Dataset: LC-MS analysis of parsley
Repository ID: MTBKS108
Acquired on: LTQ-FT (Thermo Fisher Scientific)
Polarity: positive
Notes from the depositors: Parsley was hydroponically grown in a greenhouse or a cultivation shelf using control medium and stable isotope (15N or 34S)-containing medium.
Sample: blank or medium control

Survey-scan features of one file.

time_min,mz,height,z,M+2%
96.36,328.2713,4.9e3,-,-
96.36,521.2159,4.6e3,-,-
96.39,983.7965,1.6e4,-,-
96.39,642.5752,5.7e3,-,-
96.39,426.2880,5.2e3,-,-
96.39,1041.6343,4.8e3,-,-
96.43,460.7379,8.6e3,-,-
96.43,425.2966,8.1e3,-,-
96.43,368.5911,8.0e3,-,-
96.43,988.7513,7.2e3,-,-
96.43,967.8014,6.5e3,-,-
96.43,495.2924,5.8e3,-,-
96.43,611.9529,5.1e3,-,-
96.43,616.8454,4.8e3,-,-
96.43,413.2330,4.4e3,-,-
96.43,558.5848,4.3e3,-,-
96.46,614.3321,6.4e3,-,-
96.46,825.5528,5.2e3,-,-
96.46,481.5641,4.7e3,-,-
96.50,502.6304,1.1e4,-,-
96.50,519.7118,8.7e3,-,-
96.50,371.1009,5.8e3,-,-
96.50,425.3021,5.3e3,-,-
96.50,747.5229,5.1e3,-,-
96.50,127.3363,4.4e3,-,-
96.53,733.5077,7.5e3,-,-
96.53,932.7638,4.8e3,-,-
96.57,1040.6331,1.1e4,-,-
96.57,271.1879,4.4e3,-,-
96.61,1382.0562,9.9e3,-,-
96.61,1105.6651,9.7e3,-,-
96.61,966.7998,9.5e3,-,-
96.61,345.2819,7.6e3,-,-
96.61,282.2790,6.0e3,-,-
96.61,1045.5884,5.9e3,-,-
96.61,645.4983,5.0e3,-,-
96.61,658.5094,4.3e3,-,-
96.64,325.2554,4.4e3,-,-
96.64,710.5191,4.3e3,-,-
96.64,482.8557,4.0e3,-,-
